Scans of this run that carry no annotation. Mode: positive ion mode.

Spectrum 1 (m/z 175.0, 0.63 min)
| mass/charge | Abundance |
| ----- | ----- |
| 67.1 | 25 |
| 107.0 | 22 |
| 116.0 | 32 |
| 116.9 | 28 |
| 139.0 | 100 |
| 141.0 | 33 |
| 157.0 | 54 |
| 159.0 | 38 |
| 164.0 | 30 |
| 175.0 | 51 |

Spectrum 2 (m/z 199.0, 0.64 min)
| mass/charge | Abundance |
| ----- | ----- |
| 84.6 | 32 |
| 86.4 | 35 |
| 121.0 | 54 |
| 139.0 | 77 |
| 157.0 | 53 |
| 159.0 | 100 |
| 162.9 | 34 |
| 175.0 | 73 |
| 177.0 | 75 |
| 179.5 | 35 |

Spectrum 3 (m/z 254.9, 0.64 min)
| mass/charge | Abundance |
| ----- | ----- |
| 167.9 | 23 |
| 180.9 | 36 |
| 183.9 | 24 |
| 198.9 | 100 |
| 200.9 | 19 |
| 208.9 | 21 |
| 216.9 | 28 |
| 234.9 | 92 |
| 253.0 | 30 |
| 255.0 | 23 |

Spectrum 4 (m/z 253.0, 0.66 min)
| mass/charge | Abundance |
| ----- | ----- |
| 180.9 | 25 |
| 198.9 | 100 |
| 203.7 | 17 |
| 208.9 | 24 |
| 216.9 | 71 |
| 235.0 | 94 |
| 236.0 | 26 |
| 236.9 | 22 |
| 241.8 | 24 |
| 253.0 | 23 |

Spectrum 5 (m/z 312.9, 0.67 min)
| mass/charge | Abundance |
| ----- | ----- |
| 145.2 | 33 |
| 168.9 | 34 |
| 206.9 | 37 |
| 211.9 | 34 |
| 224.9 | 63 |
| 236.9 | 36 |
| 258.9 | 45 |
| 276.9 | 94 |
| 277.0 | 35 |
| 294.9 | 100 |

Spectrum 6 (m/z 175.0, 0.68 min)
| mass/charge | Abundance |
| ----- | ----- |
| 84.6 | 43 |
| 91.5 | 45 |
| 115.6 | 42 |
| 121.0 | 78 |
| 125.0 | 48 |
| 134.0 | 84 |
| 139.0 | 100 |
| 148.9 | 43 |
| 157.0 | 79 |
| 175.0 | 95 |

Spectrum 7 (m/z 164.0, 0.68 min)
| mass/charge | Abundance |
| ----- | ----- |
| 88.9 | 23 |
| 99.0 | 24 |
| 108.0 | 22 |
| 117.0 | 22 |
| 118.9 | 19 |
| 125.0 | 20 |
| 134.0 | 100 |
| 134.9 | 26 |
| 142.5 | 23 |
| 143.0 | 25 |

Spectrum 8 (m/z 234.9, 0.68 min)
| mass/charge | Abundance |
| ----- | ----- |
| 96.5 | 37 |
| 98.7 | 31 |
| 129.2 | 30 |
| 169.0 | 33 |
| 173.9 | 30 |
| 179.0 | 33 |
| 198.9 | 100 |
| 213.9 | 30 |
| 216.9 | 74 |
| 235.0 | 87 |

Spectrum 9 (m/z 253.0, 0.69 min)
| mass/charge | Abundance |
| ----- | ----- |
| 180.9 | 21 |
| 198.9 | 49 |
| 199.0 | 27 |
| 199.9 | 19 |
| 216.9 | 44 |
| 230.9 | 22 |
| 235.0 | 100 |
| 236.0 | 23 |
| 237.0 | 55 |
| 253.0 | 24 |

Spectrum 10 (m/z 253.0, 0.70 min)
| mass/charge | Abundance |
| ----- | ----- |
| 137.0 | 19 |
| 158.9 | 18 |
| 168.9 | 24 |
| 173.0 | 18 |
| 198.9 | 100 |
| 199.1 | 17 |
| 216.9 | 74 |
| 218.9 | 18 |
| 234.9 | 60 |
| 239.9 | 18 |

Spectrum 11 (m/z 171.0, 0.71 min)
| mass/charge | Abundance |
| ----- | ----- |
| 49.4 | 62 |
| 89.0 | 58 |
| 97.7 | 49 |
| 103.1 | 66 |
| 115.1 | 57 |
| 118.9 | 49 |
| 134.9 | 100 |
| 135.0 | 52 |
| 135.9 | 63 |
| 143.0 | 66 |

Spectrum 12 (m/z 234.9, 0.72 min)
| mass/charge | Abundance |
| ----- | ----- |
| 110.4 | 21 |
| 117.0 | 18 |
| 143.0 | 20 |
| 153.0 | 19 |
| 157.0 | 26 |
| 168.9 | 29 |
| 182.9 | 20 |
| 198.9 | 33 |
| 216.9 | 19 |
| 235.0 | 100 |

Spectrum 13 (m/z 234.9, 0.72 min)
| mass/charge | Abundance |
| ----- | ----- |
| 46.1 | 17 |
| 82.9 | 19 |
| 171.0 | 20 |
| 177.4 | 17 |
| 180.0 | 20 |
| 180.9 | 37 |
| 198.9 | 95 |
| 216.9 | 32 |
| 217.9 | 29 |
| 235.0 | 100 |

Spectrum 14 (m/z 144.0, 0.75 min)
| mass/charge | Abundance |
| ----- | ----- |
| 98.0 | 34 |
| 107.0 | 50 |
| 116.9 | 50 |
| 117.0 | 56 |
| 117.1 | 25 |
| 125.0 | 100 |
| 134.0 | 94 |
| 134.9 | 37 |
| 138.9 | 81 |

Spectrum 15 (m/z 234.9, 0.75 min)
| mass/charge | Abundance |
| ----- | ----- |
| 114.8 | 29 |
| 164.9 | 31 |
| 185.9 | 31 |
| 198.9 | 35 |
| 200.9 | 44 |
| 208.4 | 29 |
| 216.4 | 28 |
| 216.9 | 41 |
| 222.5 | 32 |
| 235.0 | 100 |

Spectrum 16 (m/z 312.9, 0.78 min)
| mass/charge | Abundance |
| ----- | ----- |
| 139.0 | 34 |
| 176.9 | 42 |
| 192.2 | 37 |
| 225.9 | 39 |
| 258.9 | 79 |
| 276.9 | 71 |
| 286.9 | 52 |
| 294.9 | 100 |
| 296.9 | 35 |
| 312.9 | 47 |

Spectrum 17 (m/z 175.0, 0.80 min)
| mass/charge | Abundance |
| ----- | ----- |
| 86.1 | 29 |
| 120.9 | 37 |
| 121.0 | 63 |
| 139.0 | 41 |
| 139.9 | 60 |
| 143.0 | 31 |
| 156.0 | 30 |
| 157.0 | 74 |
| 159.0 | 52 |
| 175.0 | 100 |

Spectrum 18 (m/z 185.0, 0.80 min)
| mass/charge | Abundance |
| ----- | ----- |
| 58.9 | 32 |
| 89.0 | 51 |
| 98.0 | 45 |
| 98.5 | 31 |
| 107.0 | 51 |
| 119.4 | 28 |
| 125.0 | 31 |
| 134.0 | 100 |
| 134.9 | 77 |
| 143.0 | 76 |

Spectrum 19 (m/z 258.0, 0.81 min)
| mass/charge | Abundance |
| ----- | ----- |
| 72.2 | 48 |
| 119.0 | 46 |
| 128.6 | 46 |
| 183.9 | 47 |
| 198.9 | 54 |
| 202.9 | 50 |
| 223.4 | 62 |
| 230.9 | 47 |
| 234.9 | 100 |
| 253.9 | 60 |

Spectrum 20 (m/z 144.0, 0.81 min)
| mass/charge | Abundance |
| ----- | ----- |
| 98.5 | 32 |
| 98.9 | 30 |
| 104.5 | 42 |
| 107.0 | 37 |
| 116.0 | 35 |
| 125.0 | 61 |
| 125.1 | 42 |
| 134.0 | 100 |
| 137.5 | 12 |
| 138.9 | 25 |

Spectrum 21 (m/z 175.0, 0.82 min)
| mass/charge | Abundance |
| ----- | ----- |
| 98.0 | 49 |
| 110.4 | 27 |
| 122.9 | 38 |
| 132.9 | 35 |
| 134.9 | 28 |
| 139.0 | 100 |
| 140.0 | 30 |
| 141.0 | 35 |
| 157.0 | 86 |
| 175.0 | 72 |

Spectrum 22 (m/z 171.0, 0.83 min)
| mass/charge | Abundance |
| ----- | ----- |
| 89.0 | 48 |
| 98.0 | 38 |
| 107.0 | 41 |
| 116.9 | 56 |
| 120.4 | 47 |
| 134.0 | 47 |
| 134.9 | 73 |
| 137.0 | 44 |
| 153.0 | 100 |
| 171.0 | 44 |

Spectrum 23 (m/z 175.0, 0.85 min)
| mass/charge | Abundance |
| ----- | ----- |
| 121.0 | 53 |
| 134.0 | 30 |
| 139.0 | 42 |
| 141.0 | 20 |
| 143.0 | 18 |
| 151.0 | 20 |
| 157.0 | 26 |
| 159.0 | 25 |
| 171.0 | 23 |
| 175.0 | 100 |

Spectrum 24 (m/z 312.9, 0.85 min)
| mass/charge | Abundance |
| ----- | ----- |
| 158.9 | 40 |
| 165.0 | 49 |
| 235.9 | 40 |
| 258.9 | 60 |
| 276.9 | 100 |
| 291.4 | 40 |
| 294.9 | 60 |
| 296.9 | 40 |
| 300.9 | 38 |
| 312.9 | 65 |

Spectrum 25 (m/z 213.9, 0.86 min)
| mass/charge | Abundance |
| ----- | ----- |
| 98.0 | 86 |
| 107.0 | 39 |
| 125.0 | 35 |
| 127.0 | 40 |
| 134.0 | 93 |
| 143.0 | 100 |
| 144.0 | 71 |
| 173.0 | 40 |
| 198.0 | 39 |
| 200.9 | 33 |

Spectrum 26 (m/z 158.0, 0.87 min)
| mass/charge | Abundance |
| ----- | ----- |
| 89.0 | 41 |
| 99.0 | 39 |
| 107.0 | 48 |
| 122.0 | 37 |
| 125.0 | 100 |
| 126.0 | 37 |
| 134.9 | 63 |
| 141.0 | 40 |
| 143.0 | 47 |
| 157.9 | 35 |

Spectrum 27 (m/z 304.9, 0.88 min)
| mass/charge | Abundance |
| ----- | ----- |
| 116.0 | 40 |
| 199.1 | 40 |
| 204.4 | 43 |
| 228.9 | 33 |
| 237.9 | 55 |
| 244.9 | 34 |
| 252.0 | 34 |
| 263.9 | 100 |
| 269.9 | 42 |
| 293.4 | 46 |

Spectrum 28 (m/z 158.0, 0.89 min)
| mass/charge | Abundance |
| ----- | ----- |
| 98.0 | 54 |
| 107.0 | 71 |
| 116.0 | 58 |
| 116.5 | 42 |
| 116.9 | 41 |
| 119.0 | 29 |
| 125.5 | 50 |
| 134.9 | 100 |
| 139.0 | 44 |
| 153.0 | 67 |

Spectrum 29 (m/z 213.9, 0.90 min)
| mass/charge | Abundance |
| ----- | ----- |
| 91.9 | 51 |
| 107.0 | 100 |
| 125.0 | 56 |
| 132.0 | 51 |
| 134.0 | 96 |
| 134.5 | 50 |
| 139.0 | 50 |
| 142.9 | 51 |
| 145.9 | 50 |
| 173.0 | 51 |

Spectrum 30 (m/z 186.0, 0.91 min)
| mass/charge | Abundance |
| ----- | ----- |
| 89.5 | 97 |
| 116.0 | 55 |
| 125.0 | 90 |
| 134.0 | 100 |
| 135.0 | 85 |
| 139.0 | 50 |
| 143.0 | 94 |
| 165.0 | 50 |
| 173.0 | 58 |
| 176.0 | 53 |

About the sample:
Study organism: Actinomyces
MS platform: maXis
Study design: Fractions of extracts from 39 marine-derived actinomycete bacterial strains were analysed by LC-MS for natural product discovery. Solvent blanks are interspersed between samples. No experimental comparison is designed.
Title: ICBG Stuffs Upload
